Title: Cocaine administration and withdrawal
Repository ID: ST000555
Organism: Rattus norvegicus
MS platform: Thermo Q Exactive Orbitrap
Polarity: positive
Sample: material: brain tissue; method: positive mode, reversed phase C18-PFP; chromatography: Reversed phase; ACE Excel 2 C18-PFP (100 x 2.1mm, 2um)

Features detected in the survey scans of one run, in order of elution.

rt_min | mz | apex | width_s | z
3.94 | 971.1 | 7.8e4 | 2 | -
3.94 | 965.6 | 7.7e4 | 3 | -
3.94 | 963.9 | 6.3e4 | 3 | -
3.94 | 795.6 | 5.8e4 | 3 | -
3.94 | 810.8 | 5.6e4 | 3 | -
3.94 | 816.0 | 4.4e4 | 2 | -
3.94 | 817.4 | 4.3e4 | 5 | -
3.94 | 917.0 | 3.8e4 | 6 | -
3.94 | 869.7 | 3.6e4 | 4 | -
3.94 | 792.7 | 3.4e4 | 2 | -
3.94 | 276.0 | 3.3e4 | 3 | -
3.94 | 985.3 | 3.2e4 | 5 | -
3.94 | 983.1 | 3.2e4 | 3 | -
3.94 | 900.7 | 9.4e4 | 3 | -
3.94 | 976.4 | 7.4e4 | 3 | 1
3.94 | 968.8 | 5.2e4 | 3 | -
3.94 | 860.6 | 4.6e4 | 4 | -
3.94 | 908.7 | 4.4e4 | 4 | -
3.94 | 896.4 | 4.4e4 | 4 | -
3.94 | 794.9 | 3.9e4 | 4 | -
3.94 | 898.6 | 3.9e4 | 4 | -
3.94 | 983.9 | 3.6e4 | 4 | -
3.94 | 992.5 | 3.6e4 | 4 | -
3.94 | 852.9 | 3.4e4 | 5 | -
3.95 | 524.8 | 5.8e4 | 2 | -
3.95 | 855.8 | 5.3e4 | 5 | -
3.95 | 526.6 | 4.4e4 | 2 | -
3.95 | 318.2 | 4.4e4 | 2 | -
3.95 | 536.0 | 4.3e4 | 2 | 1
3.95 | 317.3 | 4.2e4 | 3 | -
3.95 | 821.4 | 4.1e4 | 2 | -
3.95 | 468.8 | 3.3e4 | 2 | -
3.96 | 856.4 | 7.1e4 | 3 | -
3.96 | 887.0 | 6.6e4 | 3 | -
3.96 | 807.9 | 5.4e4 | 2 | -
3.96 | 902.5 | 4.6e4 | 5 | -
3.96 | 986.7 | 4.4e4 | 3 | -
3.96 | 859.6 | 4.2e4 | 5 | -
3.96 | 516.5 | 4.1e4 | 2 | -
3.96 | 789.7 | 3.6e4 | 4 | -
3.96 | 812.0 | 3.4e4 | 3 | -
3.96 | 203.1 | 7.1e4 | 3 | -
3.96 | 824.1 | 6.3e4 | 2 | 1
3.96 | 841.3 | 5.5e4 | 1 | -
3.96 | 894.9 | 5.0e4 | 2 | 1
3.96 | 936.9 | 5.0e4 | 1 | -
3.96 | 305.2 | 4.9e4 | 2 | -
3.96 | 853.5 | 4.6e4 | 2 | -
3.96 | 821.0 | 3.8e4 | 3 | -
3.97 | 841.8 | 5.1e4 | 5 | 1
3.97 | 987.2 | 3.6e4 | 3 | 1
3.97 | 942.5 | 3.3e4 | 2 | -
3.98 | 779.0 | 6.8e4 | 2 | -
3.98 | 893.3 | 5.4e4 | 3 | -
3.98 | 242.0 | 5.0e4 | 2 | -
3.98 | 258.1 | 3.8e4 | 2 | -
3.98 | 483.9 | 3.7e4 | 3 | -
3.98 | 787.5 | 3.5e4 | 2 | -
3.98 | 548.4 | 5.2e4 | 2 | -
3.99 | 546.7 | 4.1e4 | 2 | -
3.99 | 538.2 | 3.5e4 | 2 | 1
4.00 | 298.3 | 4.2e4 | 2 | -
4.00 | 299.3 | 3.2e4 | 2 | -
4.01 | 862.4 | 3.7e4 | 3 | -
4.02 | 883.1 | 4.4e4 | 3 | -
4.02 | 571.0 | 4.0e4 | 1 | -
4.02 | 391.0 | 7.6e4 | 2 | 1
4.02 | 568.9 | 6.9e4 | 2 | -
4.02 | 570.2 | 4.6e4 | 3 | -
4.02 | 787.2 | 4.4e4 | 3 | -
4.02 | 428.3 | 3.9e4 | 3 | -
4.02 | 374.3 | 3.3e4 | 3 | -
4.03 | 774.2 | 1.3e5 | 3 | -
4.03 | 776.0 | 8.6e4 | 2 | -
4.03 | 578.1 | 7.4e4 | 3 | -
4.03 | 789.1 | 6.8e4 | 3 | -
4.03 | 981.0 | 5.8e4 | 3 | -
4.03 | 822.3 | 3.5e4 | 3 | -
4.04 | 793.9 | 3.3e4 | 4 | -
4.04 | 998.8 | 3.2e4 | 4 | -
4.04 | 979.7 | 3.1e4 | 3 | -
4.04 | 951.8 | 1.4e5 | 2 | 1
4.04 | 789.7 | 6.5e4 | 2 | -
4.04 | 936.8 | 5.6e4 | 2 | 1
4.04 | 788.7 | 3.9e4 | 3 | -
4.04 | 903.4 | 3.2e4 | 4 | -
4.05 | 960.0 | 4.6e4 | 3 | -
4.05 | 970.6 | 4.0e4 | 2 | -
4.05 | 592.4 | 3.9e4 | 2 | -
4.06 | 405.8 | 9.5e4 | 2 | 1
4.06 | 870.2 | 4.4e4 | 2 | -
4.06 | 965.1 | 4.2e4 | 5 | -
4.06 | 591.3 | 3.3e4 | 3 | -
4.07 | 917.1 | 3.8e4 | 3 | -
4.07 | 877.0 | 3.3e4 | 2 | -
4.07 | 363.1 | 3.2e4 | 2 | -
4.07 | 948.5 | 3.1e4 | 3 | -
4.07 | 764.4 | 4.5e4 | 3 | -
4.07 | 850.5 | 4.1e4 | 2 | -
4.07 | 842.2 | 4.1e4 | 5 | -
4.07 | 851.9 | 3.9e4 | 6 | -
4.08 | 129.2 | 6.8e4 | 3 | -
4.08 | 975.0 | 5.7e4 | 4 | -
4.08 | 807.5 | 5.2e4 | 3 | -
4.08 | 815.8 | 4.6e4 | 3 | -
4.08 | 300.3 | 3.8e4 | 2 | -
4.08 | 326.2 | 3.7e4 | 5 | -
4.08 | 949.0 | 3.3e4 | 6 | -
4.08 | 799.0 | 3.3e4 | 3 | 1
4.09 | 907.6 | 6.8e4 | 5 | -
4.09 | 301.3 | 4.0e4 | 4 | -
4.09 | 420.4 | 1.4e5 | 2 | -
4.09 | 621.4 | 1.3e5 | 2 | -
4.09 | 302.2 | 4.4e4 | 2 | -
4.09 | 604.5 | 3.2e4 | 2 | -
4.10 | 95.7 | 1.2e5 | 2 | -
4.10 | 170.3 | 5.4e4 | 3 | -
4.10 | 415.5 | 3.1e4 | 2 | -
4.11 | 194.2 | 6.5e4 | 3 | -
4.11 | 360.3 | 4.2e4 | 2 | -
4.11 | 423.8 | 3.1e4 | 4 | -
4.12 | 643.6 | 1.4e5 | 2 | -
4.12 | 845.6 | 5.5e4 | 4 | -
4.12 | 855.9 | 5.1e4 | 5 | -
4.12 | 817.9 | 5.1e4 | 3 | -
4.12 | 635.1 | 4.9e4 | 3 | 1
4.12 | 206.9 | 4.3e4 | 7 | -
4.12 | 429.2 | 3.7e4 | 2 | -
4.12 | 436.7 | 3.7e4 | 1 | -
4.12 | 858.7 | 3.6e4 | 4 | -
4.13 | 750.9 | 7.3e4 | 3 | 1
4.13 | 862.3 | 6.2e4 | 3 | 1
4.13 | 921.5 | 6.0e4 | 3 | 1
4.13 | 859.2 | 5.8e4 | 3 | -
4.13 | 930.8 | 4.8e4 | 6 | -
4.13 | 863.0 | 4.5e4 | 3 | -
4.13 | 858.2 | 4.5e4 | 2 | -
4.13 | 853.5 | 4.4e4 | 3 | -
4.13 | 746.4 | 3.9e4 | 1 | -
4.13 | 881.5 | 3.3e4 | 7 | -
4.13 | 144.3 | 3.3e4 | 22 | -
4.13 | 938.7 | 3.2e4 | 6 | -
4.14 | 914.4 | 1.3e5 | 3 | -
4.14 | 916.3 | 1.3e5 | 3 | -
4.14 | 929.3 | 1.1e5 | 3 | 1
4.14 | 926.3 | 1.0e5 | 3 | -
4.14 | 996.2 | 7.5e4 | 4 | -
4.14 | 956.1 | 7.4e4 | 3 | -
4.14 | 818.6 | 7.0e4 | 3 | -
4.14 | 923.0 | 6.6e4 | 3 | 1
4.14 | 937.3 | 5.9e4 | 4 | -
4.14 | 799.6 | 5.2e4 | 2 | -
4.14 | 833.5 | 5.2e4 | 4 | -
4.14 | 993.3 | 4.5e4 | 4 | -
4.14 | 835.5 | 4.3e4 | 4 | -
4.14 | 891.4 | 4.2e4 | 4 | -
4.14 | 995.2 | 4.1e4 | 4 | -
4.14 | 849.8 | 4.0e4 | 2 | -
4.14 | 912.6 | 4.0e4 | 4 | -
4.14 | 839.4 | 3.4e4 | 4 | -
4.14 | 984.3 | 3.3e4 | 4 | -
4.14 | 999.6 | 3.3e4 | 2 | -
4.14 | 936.6 | 3.2e4 | 4 | -
4.14 | 890.3 | 3.2e4 | 4 | -
4.14 | 852.5 | 3.1e4 | 5 | -
4.14 | 813.1 | 1.4e5 | 3 | 1
4.14 | 840.3 | 1.2e5 | 4 | -
4.14 | 894.3 | 9.9e4 | 2 | 1
4.14 | 874.4 | 8.7e4 | 2 | -
4.14 | 913.5 | 8.3e4 | 3 | -
4.14 | 873.5 | 8.0e4 | 3 | -
4.14 | 910.8 | 5.7e4 | 3 | -
4.14 | 888.6 | 5.7e4 | 3 | -
4.14 | 798.7 | 5.3e4 | 3 | -
4.14 | 751.3 | 5.2e4 | 4 | 1
4.14 | 745.9 | 5.1e4 | 3 | 1
4.14 | 900.1 | 4.7e4 | 4 | 1
4.14 | 903.2 | 4.3e4 | 3 | -
4.14 | 823.3 | 4.2e4 | 6 | -
4.14 | 783.3 | 4.1e4 | 2 | -
4.14 | 826.3 | 4.0e4 | 3 | -
4.14 | 831.2 | 4.0e4 | 4 | -
4.14 | 923.5 | 3.6e4 | 5 | -
4.14 | 834.1 | 3.6e4 | 4 | -
4.14 | 949.8 | 3.6e4 | 3 | -
4.14 | 820.3 | 3.3e4 | 3 | 1
4.15 | 879.4 | 1.5e5 | 3 | 1
4.15 | 665.5 | 1.3e5 | 1 | -
4.15 | 842.8 | 6.5e4 | 2 | 1
4.15 | 829.5 | 4.8e4 | 3 | 1
4.15 | 831.6 | 4.5e4 | 2 | 1
4.15 | 179.4 | 4.4e4 | 3 | -
4.15 | 445.1 | 4.2e4 | 3 | -
4.15 | 956.7 | 4.1e4 | 6 | 1
4.15 | 996.7 | 3.6e4 | 4 | 1
4.16 | 346.2 | 5.2e4 | 3 | -
4.16 | 347.4 | 3.9e4 | 3 | -
4.16 | 985.6 | 3.8e4 | 3 | 1
4.16 | 917.9 | 3.4e4 | 6 | -
4.16 | 970.6 | 3.3e4 | 2 | -
4.17 | 426.4 | 6.5e4 | 3 | 1
4.17 | 214.1 | 3.9e4 | 3 | -
4.17 | 315.1 | 3.8e4 | 2 | -
4.17 | 960.3 | 3.8e4 | 3 | -
4.17 | 316.1 | 3.8e4 | 2 | -
4.17 | 736.4 | 3.4e4 | 3 | -
4.17 | 687.5 | 1.0e5 | 2 | -
4.17 | 459.8 | 4.2e4 | 2 | -
4.17 | 729.9 | 3.5e4 | 4 | -
4.18 | 943.0 | 1.4e5 | 5 | -
4.18 | 458.8 | 6.1e4 | 2 | -
4.18 | 95.4 | 4.9e4 | 5 | -
4.18 | 785.8 | 1.2e5 | 2 | -
4.18 | 224.2 | 7.2e4 | 2 | -
4.18 | 995.6 | 5.7e4 | 4 | -
4.19 | 826.6 | 5.3e4 | 3 | -
4.19 | 928.4 | 5.3e4 | 3 | -
4.19 | 820.7 | 5.1e4 | 2 | 1
4.19 | 950.0 | 4.5e4 | 3 | -
4.19 | 884.1 | 3.6e4 | 2 | -
4.19 | 948.1 | 3.3e4 | 4 | -
4.20 | 827.5 | 7.9e4 | 3 | 1
4.20 | 806.9 | 6.2e4 | 4 | 1
4.20 | 886.0 | 6.2e4 | 4 | 1
4.20 | 885.0 | 5.9e4 | 3 | -
4.20 | 878.0 | 5.7e4 | 4 | -
4.20 | 889.4 | 4.3e4 | 3 | -
4.20 | 823.8 | 4.3e4 | 2 | -
4.20 | 896.0 | 3.6e4 | 3 | -
4.20 | 945.7 | 3.1e4 | 7 | -
4.20 | 461.8 | 3.1e4 | 3 | -
4.21 | 872.0 | 1.4e5 | 3 | -
4.21 | 709.5 | 8.9e4 | 2 | -
4.21 | 941.0 | 7.8e4 | 4 | -
4.21 | 473.5 | 5.6e4 | 3 | -
4.21 | 886.5 | 5.5e4 | 4 | 1
4.21 | 882.1 | 5.4e4 | 5 | -
4.21 | 474.4 | 4.8e4 | 3 | 1
4.21 | 790.0 | 4.5e4 | 4 | -
4.21 | 287.3 | 4.3e4 | 3 | -
4.21 | 851.6 | 4.2e4 | 4 | 1
4.21 | 480.8 | 3.4e4 | 2 | -
4.21 | 795.5 | 3.3e4 | 5 | -
4.22 | 939.7 | 1.5e5 | 4 | -
4.22 | 872.4 | 1.3e5 | 4 | -
4.22 | 286.2 | 9.3e4 | 2 | -
4.22 | 955.4 | 4.4e4 | 4 | -
4.22 | 493.5 | 4.3e4 | 2 | -
4.22 | 285.2 | 3.1e4 | 5 | -
4.22 | 931.9 | 1.4e5 | 3 | -
4.22 | 494.6 | 6.5e4 | 2 | -
4.22 | 952.4 | 5.6e4 | 2 | -
4.22 | 330.1 | 5.6e4 | 3 | -
4.22 | 936.4 | 5.2e4 | 3 | -
4.22 | 391.1 | 4.6e4 | 4 | 1
4.22 | 294.3 | 4.5e4 | 3 | -
4.22 | 879.9 | 4.2e4 | 4 | -
4.23 | 937.4 | 1.5e5 | 2 | -
4.23 | 999.5 | 1.4e5 | 2 | -
4.23 | 731.6 | 9.5e4 | 1 | 1
4.23 | 954.0 | 8.5e4 | 3 | 1
4.23 | 946.9 | 6.6e4 | 4 | -
4.23 | 961.2 | 6.5e4 | 3 | 1
4.23 | 962.1 | 5.6e4 | 7 | -
4.23 | 476.8 | 5.4e4 | 2 | -
4.23 | 482.4 | 5.2e4 | 2 | 1
4.23 | 882.9 | 5.1e4 | 5 | -
4.23 | 935.4 | 4.6e4 | 3 | -
4.23 | 488.2 | 4.3e4 | 2 | -
4.23 | 859.1 | 4.1e4 | 3 | -
4.23 | 725.0 | 3.3e4 | 3 | -
4.24 | 999.2 | 1.1e5 | 4 | -
4.24 | 953.6 | 9.3e4 | 3 | -
4.24 | 950.4 | 9.1e4 | 4 | 1
4.24 | 495.5 | 5.7e4 | 2 | -
4.24 | 945.0 | 3.9e4 | 4 | -
4.24 | 489.4 | 3.9e4 | 2 | -
4.24 | 206.4 | 3.8e4 | 3 | -
4.25 | 503.7 | 6.1e4 | 2 | -
4.25 | 885.4 | 5.8e4 | 5 | -
4.25 | 491.4 | 4.7e4 | 3 | 1
4.25 | 869.3 | 3.3e4 | 4 | -
4.26 | 502.8 | 9.3e4 | 2 | -
4.26 | 753.7 | 8.6e4 | 2 | -
4.26 | 179.6 | 6.6e4 | 2 | -
4.26 | 497.1 | 6.4e4 | 2 | -
4.26 | 868.6 | 4.6e4 | 3 | -
4.27 | 523.7 | 1.5e5 | 2 | 1
4.27 | 775.5 | 5.4e4 | 2 | 1
4.27 | 891.4 | 5.3e4 | 4 | 1
4.27 | 506.0 | 5.1e4 | 4 | -
4.27 | 982.9 | 4.6e4 | 4 | -
4.27 | 272.1 | 3.7e4 | 6 | -
4.27 | 512.0 | 3.1e4 | 3 | -
4.28 | 523.0 | 1.2e5 | 2 | -
4.28 | 976.9 | 9.5e4 | 2 | -
4.28 | 517.5 | 9.3e4 | 2 | 1
4.28 | 511.5 | 8.4e4 | 3 | -
4.28 | 891.0 | 7.7e4 | 2 | -
4.28 | 920.3 | 4.3e4 | 3 | -
4.28 | 506.5 | 3.7e4 | 2 | -
4.28 | 767.1 | 3.1e4 | 3 | 1
4.29 | 972.9 | 1.2e5 | 4 | 1
4.29 | 178.0 | 1.1e5 | 2 | -
4.29 | 987.3 | 9.9e4 | 3 | 1
4.29 | 994.2 | 9.0e4 | 4 | 1
4.29 | 996.3 | 5.9e4 | 3 | -
4.29 | 991.5 | 4.3e4 | 3 | -
4.29 | 117.2 | 3.6e4 | 36 | -
4.30 | 307.2 | 8.9e4 | 2 | 1
4.30 | 984.8 | 8.5e4 | 3 | 1
4.30 | 967.6 | 7.5e4 | 2 | -
4.30 | 532.0 | 7.0e4 | 3 | -
4.30 | 986.7 | 6.4e4 | 3 | -
4.30 | 983.8 | 5.9e4 | 3 | -
4.30 | 993.2 | 5.9e4 | 3 | -
4.30 | 992.4 | 5.2e4 | 3 | -
4.30 | 526.4 | 4.6e4 | 2 | -
4.30 | 323.5 | 4.6e4 | 2 | -
4.30 | 539.5 | 4.4e4 | 2 | -
4.30 | 982.1 | 4.0e4 | 3 | -
4.30 | 797.4 | 3.2e4 | 3 | -
4.30 | 979.8 | 8.1e4 | 4 | 1
4.30 | 190.2 | 4.4e4 | 3 | -
4.30 | 533.2 | 4.4e4 | 1 | -
4.30 | 520.6 | 4.1e4 | 4 | 1
4.31 | 554.2 | 5.0e4 | 2 | -
4.32 | 546.8 | 6.4e4 | 2 | -
4.32 | 535.4 | 5.1e4 | 2 | 1
4.32 | 541.1 | 7.1e4 | 2 | -
4.32 | 547.7 | 6.8e4 | 2 | 1
4.33 | 380.3 | 4.0e4 | 2 | 1
4.33 | 851.5 | 3.2e4 | 3 | -
4.34 | 561.5 | 7.2e4 | 1 | -
4.34 | 555.7 | 7.1e4 | 2 | -
4.34 | 562.4 | 6.8e4 | 2 | -
4.34 | 932.7 | 5.5e4 | 3 | -
4.34 | 944.0 | 4.9e4 | 2 | -
4.34 | 568.8 | 4.1e4 | 2 | -
4.34 | 969.5 | 3.1e4 | 3 | 1
4.35 | 953.8 | 9.0e4 | 3 | -
4.35 | 963.5 | 3.8e4 | 3 | -
4.36 | 576.2 | 8.1e4 | 2 | -
4.36 | 441.1 | 7.2e4 | 2 | -
4.36 | 577.1 | 5.1e4 | 2 | -
4.36 | 954.3 | 4.9e4 | 3 | 1
4.36 | 959.5 | 4.3e4 | 4 | -
4.36 | 957.6 | 3.5e4 | 2 | -
4.36 | 583.3 | 6.3e4 | 3 | -
4.36 | 231.1 | 5.9e4 | 2 | -
4.36 | 442.3 | 3.9e4 | 2 | 1
4.36 | 570.2 | 3.9e4 | 3 | -
4.37 | 242.0 | 8.9e4 | 2 | -
4.37 | 206.9 | 5.2e4 | 14 | -
4.37 | 585.0 | 4.0e4 | 2 | -
4.38 | 452.1 | 9.5e4 | 1 | -
4.38 | 590.8 | 9.0e4 | 2 | -
4.38 | 579.5 | 5.4e4 | 2 | -
4.38 | 453.3 | 5.0e4 | 2 | -
4.38 | 455.4 | 3.9e4 | 3 | -
4.38 | 214.1 | 3.6e4 | 3 | -
4.38 | 454.3 | 7.6e4 | 6 | -
4.38 | 923.0 | 6.5e4 | 3 | 1
4.38 | 998.4 | 5.0e4 | 5 | 1
4.38 | 347.2 | 3.7e4 | 2 | -
4.38 | 985.9 | 3.2e4 | 6 | -
4.39 | 988.0 | 1.3e5 | 3 | -
4.39 | 977.4 | 1.0e5 | 5 | -
4.39 | 463.0 | 9.2e4 | 2 | -
4.39 | 928.0 | 7.7e4 | 3 | 1
4.39 | 990.1 | 6.5e4 | 3 | -
4.39 | 605.5 | 5.3e4 | 2 | -
4.39 | 994.4 | 5.0e4 | 6 | 1
4.39 | 997.4 | 4.9e4 | 5 | -
4.39 | 929.5 | 4.9e4 | 3 | -
4.39 | 464.1 | 4.8e4 | 2 | -
4.39 | 932.3 | 4.1e4 | 4 | -
4.39 | 919.1 | 4.0e4 | 4 | -
4.39 | 949.4 | 3.9e4 | 3 | -
4.39 | 860.5 | 3.8e4 | 2 | -
4.39 | 940.8 | 3.4e4 | 3 | -
4.39 | 927.1 | 3.3e4 | 3 | -
4.40 | 919.8 | 1.4e5 | 2 | -
4.40 | 909.7 | 1.2e5 | 3 | -
4.40 | 933.2 | 4.2e4 | 3 | 1
4.40 | 950.3 | 4.0e4 | 3 | 1
4.40 | 464.5 | 4.0e4 | 4 | -
4.40 | 737.4 | 3.9e4 | 2 | -
4.40 | 469.7 | 3.5e4 | 2 | -
4.40 | 942.2 | 3.5e4 | 2 | -
4.40 | 606.5 | 3.5e4 | 2 | -
4.40 | 980.9 | 3.2e4 | 6 | -
4.41 | 625.9 | 1.5e5 | 2 | -
4.41 | 915.1 | 1.4e5 | 3 | 1
4.41 | 930.1 | 6.1e4 | 3 | 1
4.41 | 614.5 | 4.4e4 | 2 | 1
4.41 | 978.0 | 3.9e4 | 5 | -
4.41 | 996.8 | 3.4e4 | 3 | -
4.42 | 220.1 | 5.3e4 | 9 | -
4.42 | 620.2 | 4.6e4 | 2 | -
